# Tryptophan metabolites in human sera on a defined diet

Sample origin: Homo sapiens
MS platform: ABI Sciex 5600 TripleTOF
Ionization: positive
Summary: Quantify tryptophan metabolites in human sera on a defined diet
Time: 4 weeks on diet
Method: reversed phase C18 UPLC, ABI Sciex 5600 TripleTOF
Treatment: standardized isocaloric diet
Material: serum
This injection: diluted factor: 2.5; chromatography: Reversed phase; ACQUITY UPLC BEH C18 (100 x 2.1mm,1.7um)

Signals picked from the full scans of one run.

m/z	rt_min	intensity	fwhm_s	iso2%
79.059	1.50	3.3e1	32	-
84.051	1.54	5.5e2	21	-
180.122	1.54	1.2e2	16	-
101.032	1.54	1.1e2	11	-
385.358	1.54	6.6e1	14	-
168.119	1.54	5.6e1	30	-
186.129	1.54	5.4e1	16	-
214.129	1.54	4.2e1	12	-
371.149	1.57	3.2e2	16	-
201.979	1.57	3.1e2	21	-
138.063	1.57	2.6e2	18	-
139.016	1.57	2.5e2	12	-
217.130	1.57	2.0e2	16	-
155.194	1.57	2.0e2	11	-
129.031	1.57	2.0e2	12	-
148.055	1.57	1.9e2	18	-
239.264	1.57	1.9e2	18	-
184.118	1.57	1.8e2	14	-
111.018	1.57	1.8e2	12	-
281.956	1.57	1.7e2	18	-
465.504	1.57	1.6e2	39	-
187.078	1.57	1.4e2	16	-
290.195	1.57	1.4e2	7	-
174.095	1.57	1.3e2	7	-
141.106	1.57	1.3e2	9	-
113.142	1.57	1.3e2	23	-
120.078	1.57	1.3e2	9	-
163.092	1.57	1.3e2	18	-
174.131	1.57	1.2e2	7	-
201.075	1.57	1.2e2	14	-
199.060	1.57	1.2e2	9	-
159.060	1.57	1.2e2	21	-
169.212	1.57	1.0e2	25	-
124.051	1.57	8.6e1	25	-
121.040	1.57	8.5e1	23	-
199.130	1.57	8.5e1	12	-
202.128	1.57	8.3e1	21	-
131.094	1.57	8.1e1	16	-
198.134	1.57	7.9e1	9	-
255.262	1.57	7.9e1	18	-
